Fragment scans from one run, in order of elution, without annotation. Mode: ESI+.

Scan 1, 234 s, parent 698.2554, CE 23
126.084 43
171.953 48
204.861 42
221.084 63
239.097 57
293.097 49
295.103 84
369.122 100

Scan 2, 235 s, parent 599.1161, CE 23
118.864 1
120.082 1
282.027 1
326.082 1
467.314 1
599.115 100

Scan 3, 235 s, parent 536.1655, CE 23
76.972 26
146.191 26
210.767 25
250.198 27
281.052 31
297.294 26
299.062 100
331.750 25
333.684 27
415.037 39
503.105 36
523.878 26

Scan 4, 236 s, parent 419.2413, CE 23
80.101 5
88.978 7
91.918 5
100.970 6
132.841 7
153.167 5
363.172 6
419.240 100

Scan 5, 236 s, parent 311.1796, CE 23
70.012 97
121.869 100
150.984 99
283.719 100

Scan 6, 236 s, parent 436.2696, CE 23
50.995 100
56.897 83
62.979 80
75.890 85
80.056 81
96.123 80

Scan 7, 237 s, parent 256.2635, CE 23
256.263 100

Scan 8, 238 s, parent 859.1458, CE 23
107.871 8
202.089 15
206.018 8
449.982 7
537.400 8
599.116 11
791.158 100

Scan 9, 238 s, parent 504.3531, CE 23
77.945 43
82.024 44
238.784 46
299.061 66
300.063 50
344.223 53
408.420 61
416.036 100
445.228 71

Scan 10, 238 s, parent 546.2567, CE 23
90.952 1
130.068 1
167.980 2
184.073 12
185.077 4
207.998 1
222.166 1
485.204 3
546.256 100

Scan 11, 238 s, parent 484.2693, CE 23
77.880 30
236.275 27
293.099 30
412.793 28
419.293 32
484.275 100

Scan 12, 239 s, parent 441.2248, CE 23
52.011 3
202.089 7
441.225 100

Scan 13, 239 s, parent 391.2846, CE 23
78.055 88
124.053 97
164.004 95
348.888 100

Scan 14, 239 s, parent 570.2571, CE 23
94.069 2
109.963 2
128.868 1
167.980 2
184.073 26
235.861 2
393.270 2
509.203 5
570.256 100

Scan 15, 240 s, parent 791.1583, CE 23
791.157 100

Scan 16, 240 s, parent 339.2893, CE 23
104.101 4
106.037 4
202.089 10
271.964 5
290.961 6
339.289 100

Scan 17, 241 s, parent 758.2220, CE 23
110.150 5
149.045 9
167.056 13
202.089 9
221.085 16
225.043 6
239.095 22
281.051 35
293.336 5
295.104 11
299.062 100
341.018 11
355.070 57
359.028 39
369.121 7
415.037 37
429.090 64
475.003 6
503.107 55
518.590 6
641.398 5
758.227 15

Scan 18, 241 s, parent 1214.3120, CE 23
193.049 11
385.091 10
429.118 5
577.135 8
621.160 11
791.157 5
792.164 4
1153.260 3
1197.286 100
1198.293 8

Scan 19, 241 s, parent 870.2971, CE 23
94.061 7
102.128 100
119.036 7
137.092 7
305.339 8
433.981 7
496.252 8

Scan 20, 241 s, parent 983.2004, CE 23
983.201 100

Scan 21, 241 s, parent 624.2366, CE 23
72.917 62
154.951 57
179.056 59
184.073 87
202.089 100
202.984 52
477.140 52
531.477 65
563.145 82
573.104 59

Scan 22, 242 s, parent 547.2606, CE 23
108.064 3
135.945 3
147.909 2
170.114 2
184.073 4
185.076 3
197.999 2
287.841 3
307.042 3
505.231 5
515.163 2
543.021 3
547.260 100

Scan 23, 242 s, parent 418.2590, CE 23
126.960 71
147.915 82
282.019 70
418.262 100

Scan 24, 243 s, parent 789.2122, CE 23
93.106 2
193.050 15
194.053 10
195.056 4
303.290 3
405.693 2
440.840 2
515.285 3
553.527 2
618.752 3
771.184 10
772.185 100

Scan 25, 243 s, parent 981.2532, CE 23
154.094 2
166.027 2
193.050 9
194.053 5
202.089 4
216.880 2
274.860 2
385.091 11
386.095 15
387.099 6
586.344 2
595.832 3
791.158 5
860.910 2
963.226 18
964.228 100
964.352 5

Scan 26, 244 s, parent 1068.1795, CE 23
121.015 3
121.091 4
149.144 5
202.089 5
211.899 4
319.779 4
332.863 3
472.321 4
607.033 4
633.983 4
791.157 16
792.163 7
983.201 100
984.206 14
1014.366 4
1039.399 4

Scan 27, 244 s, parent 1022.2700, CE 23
177.903 2
193.050 9
223.912 3
263.734 2
271.249 3
291.794 3
371.049 3
385.092 6
429.118 6
438.332 3
574.449 3
611.040 3
791.165 6
792.166 3
919.108 3
961.218 4
983.206 4
984.210 4
1005.243 100
1006.246 8

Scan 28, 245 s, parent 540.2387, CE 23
167.953 18
202.089 30
288.038 18
479.188 100
540.245 55

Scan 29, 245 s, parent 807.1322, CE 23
102.053 38
374.271 46
550.564 44
807.137 100

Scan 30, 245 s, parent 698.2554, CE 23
194.864 49
195.986 52
221.084 100
239.094 78
292.223 49
366.698 47
369.121 95

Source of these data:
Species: Homo sapiens
Instrument: Thermo Orbitrap Exploris 240
Preparation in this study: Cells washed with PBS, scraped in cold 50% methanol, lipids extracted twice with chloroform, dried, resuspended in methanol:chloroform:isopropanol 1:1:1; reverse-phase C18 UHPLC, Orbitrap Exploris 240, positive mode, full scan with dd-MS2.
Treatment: mock infection
Strain: HFF-hTERT fibroblasts
Material: cultured fibroblast cells
Time: 24 hours post infection
Run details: infection status: Uninfected
Title: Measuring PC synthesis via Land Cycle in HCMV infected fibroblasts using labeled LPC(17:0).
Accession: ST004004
